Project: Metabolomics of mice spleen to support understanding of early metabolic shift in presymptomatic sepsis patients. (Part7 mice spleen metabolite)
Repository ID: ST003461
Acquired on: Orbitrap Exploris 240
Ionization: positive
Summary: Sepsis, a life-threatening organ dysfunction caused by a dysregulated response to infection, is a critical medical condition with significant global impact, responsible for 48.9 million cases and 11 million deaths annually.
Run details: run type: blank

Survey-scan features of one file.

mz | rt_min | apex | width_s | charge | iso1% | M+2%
396.275 | 7.97 | 3.3e5 | 3 | - | - | -
163.075 | 7.97 | 1.7e5 | 3 | - | - | -
183.174 | 7.97 | 1.6e5 | 34 | - | - | -
267.925 | 7.97 | 1.6e5 | 51 | - | - | -
222.112 | 7.97 | 1.6e5 | 5 | - | - | -
183.078 | 7.97 | 1.5e5 | 5 | - | - | -
173.078 | 7.97 | 1.5e5 | 52 | - | - | -
277.179 | 7.98 | 3.1e5 | 4 | - | - | -
187.148 | 7.98 | 3.1e5 | 3 | - | - | -
205.159 | 7.98 | 2.6e5 | 5 | - | - | -
311.185 | 7.98 | 2.1e5 | 3 | - | - | -
71.086 | 7.98 | 1.5e5 | 3 | - | - | -
427.317 | 7.99 | 3.5e5 | 3 | - | - | -
255.158 | 8.00 | 1.7e5 | 9 | - | - | -
213.149 | 8.01 | 3.0e5 | 9 | - | - | -
285.206 | 8.01 | 2.6e5 | 5 | - | - | -
307.188 | 8.01 | 2.1e5 | 3 | - | - | -
153.127 | 8.01 | 1.4e5 | 8 | - | - | -
90.091 | 8.01 | 1.3e5 | 4 | - | - | -
318.281 | 8.03 | 4.5e5 | 3 | - | - | -
297.242 | 8.03 | 2.9e5 | 5 | - | - | -
339.214 | 8.03 | 2.7e5 | 3 | - | - | -
267.195 | 8.03 | 2.4e5 | 15 | - | - | -
279.232 | 8.03 | 1.9e5 | 12 | - | - | -
299.062 | 8.04 | 3.6e5 | 8 | - | - | -
213.185 | 8.04 | 2.2e5 | 18 | - | - | -
313.078 | 8.04 | 1.7e5 | 6 | - | - | -
198.185 | 8.05 | 2.3e5 | 4 | - | - | -
226.951 | 8.05 | 2.1e5 | 59 | - | - | -
99.044 | 8.05 | 1.4e5 | 6 | - | - | -
179.064 | 8.06 | 1.4e5 | 47 | - | - | -
678.338 | 8.06 | 1.1e5 | 7 | - | - | -
384.275 | 8.07 | 3.3e5 | 5 | - | - | -
450.825 | 8.07 | 1.6e5 | 59 | - | - | -
184.170 | 8.08 | 3.8e5 | 3 | - | - | -
319.175 | 8.08 | 3.8e5 | 3 | - | - | -
173.154 | 8.08 | 3.5e5 | 4 | - | - | -
271.188 | 8.08 | 2.7e5 | 5 | - | - | -
251.173 | 8.08 | 2.6e5 | 3 | - | - | -
217.106 | 8.08 | 1.9e5 | 30 | - | - | -
117.091 | 8.08 | 1.6e5 | 18 | - | - | -
115.112 | 8.09 | 1.8e5 | 3 | - | - | -
196.170 | 8.09 | 1.6e5 | 68 | - | - | -
153.091 | 8.09 | 1.3e5 | 13 | - | - | -
620.363 | 8.10 | 3.9e5 | 3 | - | - | -
272.222 | 8.10 | 3.4e5 | 3 | - | - | -
174.128 | 8.10 | 1.3e5 | 43 | - | - | -
325.199 | 8.10 | 1.2e5 | 5 | - | - | -
215.164 | 8.10 | 1.1e5 | 4 | - | - | -
283.175 | 8.10 | 1.1e5 | 42 | - | - | -
214.253 | 8.11 | 4.3e5 | 4 | - | - | -
267.157 | 8.11 | 1.3e5 | 7 | - | - | -
283.188 | 8.12 | 2.5e5 | 4 | - | - | -
225.128 | 8.12 | 2.3e5 | 3 | - | - | -
661.538 | 8.12 | 2.1e5 | 53 | - | - | -
175.148 | 8.12 | 1.5e5 | 6 | - | - | -
282.279 | 8.12 | 1.0e5 | 8 | - | - | -
298.207 | 8.12 | 8.6e4 | 9 | - | - | -
253.180 | 8.13 | 4.3e5 | 6 | - | - | -
143.070 | 8.13 | 4.0e5 | 3 | - | - | -
111.044 | 8.13 | 3.3e5 | 3 | - | - | -
331.217 | 8.13 | 3.2e5 | 3 | - | - | -
203.128 | 8.13 | 2.6e5 | 9 | - | - | -
377.301 | 8.13 | 2.1e5 | 17 | - | - | -
226.216 | 8.13 | 1.6e5 | 3 | - | - | -
225.185 | 8.13 | 1.5e5 | 30 | - | - | -
123.092 | 8.13 | 1.3e5 | 11 | - | - | -
186.149 | 8.13 | 1.3e5 | 53 | - | - | -
97.065 | 8.13 | 1.2e5 | 41 | - | - | -
115.075 | 8.13 | 1.1e5 | 8 | - | - | -
295.226 | 8.13 | 9.9e4 | 8 | - | - | -
282.204 | 8.13 | 9.5e4 | 5 | - | - | -
366.865 | 8.13 | 8.5e4 | 5 | - | - | -
706.329 | 8.15 | 4.2e5 | 3 | - | - | -
200.237 | 8.15 | 3.4e5 | 3 | - | - | -
253.141 | 8.15 | 3.0e5 | 5 | - | - | -
219.174 | 8.15 | 2.8e5 | 7 | - | - | -
149.132 | 8.15 | 2.3e5 | 4 | - | - | -
183.078 | 8.15 | 1.3e5 | 43 | - | - | -
100.112 | 8.15 | 9.8e4 | 6 | - | - | -
151.112 | 8.15 | 9.5e4 | 5 | - | - | -
381.298 | 8.16 | 4.2e5 | 62 | - | - | -
135.117 | 8.16 | 3.7e5 | 4 | - | - | -
294.206 | 8.16 | 3.6e5 | 3 | - | - | -
369.384 | 8.16 | 3.6e5 | 17 | - | - | -
153.127 | 8.16 | 3.1e5 | 4 | - | - | -
359.316 | 8.16 | 2.3e5 | 58 | - | - | -
221.190 | 8.16 | 1.9e5 | 3 | - | - | -
239.201 | 8.16 | 1.9e5 | 5 | - | - | -
71.086 | 8.16 | 1.2e5 | 38 | - | - | -
185.154 | 8.16 | 1.1e5 | 5 | - | - | -
207.174 | 8.16 | 1.1e5 | 16 | - | - | -
139.112 | 8.16 | 1.1e5 | 7 | - | - | -
313.957 | 8.16 | 1.0e5 | 5 | - | - | -
444.807 | 8.16 | 9.2e4 | 9 | - | - | -
139.075 | 8.16 | 8.9e4 | 5 | - | - | -
243.243 | 8.17 | 2.5e5 | 3 | - | - | -
294.183 | 8.17 | 1.9e5 | 3 | - | - | -
197.190 | 8.17 | 1.3e5 | 6 | - | - | -
182.009 | 8.18 | 1.8e5 | 4 | - | - | -
83.060 | 8.18 | 1.6e5 | 43 | - | - | -
269.211 | 8.18 | 1.5e5 | 24 | - | - | -
247.227 | 8.18 | 1.2e5 | 6 | - | - | -
97.101 | 8.18 | 1.2e5 | 9 | - | - | -
382.301 | 8.19 | 1.2e5 | 8 | - | - | -
176.972 | 8.19 | 1.0e5 | 6 | - | - | -
203.081 | 8.19 | 8.7e4 | 4 | - | - | -
263.889 | 8.20 | 1.3e5 | 3 | - | - | -
333.300 | 8.20 | 1.2e5 | 9 | - | - | -
227.127 | 8.20 | 1.0e5 | 7 | - | - | -
252.172 | 8.21 | 3.4e5 | 3 | - | - | -
219.138 | 8.21 | 1.4e5 | 3 | - | - | -
281.247 | 8.21 | 1.3e5 | 66 | - | - | -
115.039 | 8.21 | 1.2e5 | 13 | - | - | -
172.153 | 8.21 | 1.1e5 | 9 | - | - | -
190.077 | 8.21 | 8.3e4 | 5 | - | - | -
223.075 | 8.22 | 3.8e5 | 3 | - | - | -
356.186 | 8.22 | 2.8e5 | 4 | - | - | -
363.099 | 8.22 | 2.2e5 | 5 | - | - | -
217.162 | 8.22 | 1.9e5 | 9 | - | - | -
102.091 | 8.22 | 1.5e5 | 43 | - | - | -
344.243 | 8.23 | 2.5e5 | 3 | - | - | -
163.039 | 8.24 | 4.0e5 | 5 | - | - | -
129.127 | 8.24 | 2.7e5 | 3 | - | - | -
88.112 | 8.24 | 1.0e5 | 37 | - | - | -
342.170 | 8.27 | 2.4e5 | 3 | - | - | -
278.888 | 8.27 | 1.4e5 | 51 | - | - | -
247.227 | 8.27 | 1.1e5 | 5 | - | - | -
183.138 | 8.27 | 9.8e4 | 5 | - | - | -
428.891 | 8.28 | 2.9e5 | 3 | - | - | -
99.008 | 8.28 | 2.7e5 | 3 | - | - | -
343.209 | 8.28 | 2.4e5 | 3 | - | - | -
85.065 | 8.28 | 1.4e5 | 41 | - | - | -
136.022 | 8.28 | 1.1e5 | 18 | - | - | -
832.506 | 8.29 | 4.2e5 | 3 | 1 | 39 | -
432.885 | 8.29 | 4.0e5 | 3 | - | - | -
299.079 | 8.29 | 3.7e5 | 3 | - | - | -
452.870 | 8.29 | 3.0e5 | 3 | - | - | -
290.209 | 8.29 | 2.2e5 | 5 | - | - | -
243.195 | 8.29 | 1.9e5 | 7 | - | - | -
656.401 | 8.30 | 4.4e5 | 3 | - | - | -
263.889 | 8.30 | 1.2e5 | 30 | - | - | -
113.096 | 8.30 | 9.5e4 | 5 | - | - | -
415.211 | 8.31 | 1.2e5 | 3 | - | - | -
129.052 | 8.32 | 1.3e5 | 28 | - | - | -
167.143 | 8.33 | 3.8e5 | 3 | - | - | -
711.440 | 8.33 | 2.8e5 | 7 | 2 | 64 | -
267.157 | 8.33 | 2.3e5 | 3 | - | - | -
149.132 | 8.33 | 2.2e5 | 4 | - | - | -
279.195 | 8.33 | 2.0e5 | 3 | - | - | -
733.453 | 8.33 | 1.3e5 | 3 | - | - | -
315.289 | 8.33 | 1.2e5 | 7 | - | - | -
332.251 | 8.33 | 1.1e5 | 13 | - | - | -
353.266 | 8.34 | 3.2e5 | 59 | - | - | -
153.127 | 8.34 | 3.0e5 | 4 | - | - | -
698.264 | 8.34 | 2.5e5 | 53 | - | - | -
107.085 | 8.34 | 1.5e5 | 44 | - | - | -
366.865 | 8.34 | 1.2e5 | 28 | - | - | -
102.128 | 8.34 | 1.2e5 | 32 | - | - | -
115.075 | 8.34 | 1.1e5 | 28 | - | - | -
337.271 | 8.35 | 3.6e5 | 12 | - | - | -
135.117 | 8.35 | 3.4e5 | 4 | - | - | -
315.157 | 8.35 | 2.9e5 | 3 | - | - | -
348.217 | 8.35 | 1.8e5 | 3 | - | - | -
301.141 | 8.35 | 1.5e5 | 39 | - | - | -
172.153 | 8.35 | 1.4e5 | 32 | - | - | -
121.101 | 8.35 | 1.3e5 | 27 | - | - | -
130.086 | 8.35 | 1.2e5 | 17 | - | - | -
100.112 | 8.35 | 1.1e5 | 28 | - | - | -
91.054 | 8.35 | 1.1e5 | 5 | - | - | -
282.883 | 8.35 | 8.9e4 | 11 | - | - | -
272.258 | 8.37 | 3.6e5 | 4 | - | - | -
277.180 | 8.37 | 2.9e5 | 6 | - | - | -
237.185 | 8.37 | 2.5e5 | 8 | - | - | -
964.585 | 8.37 | 2.2e5 | 7 | - | - | -
654.259 | 8.37 | 1.1e5 | 36 | - | - | -
211.169 | 8.38 | 3.9e5 | 10 | - | - | -
119.034 | 8.38 | 3.7e5 | 3 | - | - | -
307.248 | 8.38 | 3.1e5 | 5 | - | - | -
253.141 | 8.38 | 3.0e5 | 3 | - | - | -
288.253 | 8.38 | 2.8e5 | 4 | - | - | -
460.781 | 8.38 | 2.3e5 | 6 | - | - | -
416.756 | 8.38 | 2.2e5 | 3 | - | - | -
485.811 | 8.38 | 2.1e5 | 45 | - | - | -
685.436 | 8.38 | 1.4e5 | 45 | - | - | -
298.877 | 8.38 | 1.3e5 | 40 | - | - | -
84.081 | 8.38 | 1.2e5 | 40 | - | - | -
141.091 | 8.38 | 1.1e5 | 26 | - | - | -
248.900 | 8.38 | 1.1e5 | 27 | - | - | -
436.269 | 8.39 | 4.2e5 | 3 | - | - | -
269.173 | 8.39 | 2.9e5 | 3 | - | - | -
394.743 | 8.39 | 2.4e5 | 3 | - | - | -
115.039 | 8.39 | 2.1e5 | 8 | - | - | -
157.086 | 8.39 | 2.1e5 | 3 | - | - | -
358.222 | 8.40 | 1.5e5 | 3 | - | - | -
281.174 | 8.40 | 9.1e4 | 4 | - | - | -
413.266 | 8.42 | 1.1e5 | 22 | - | - | -
330.227 | 8.43 | 3.3e5 | 3 | - | - | -
86.060 | 8.43 | 2.4e5 | 4 | - | - | -
104.071 | 8.43 | 1.3e5 | 3 | - | - | -
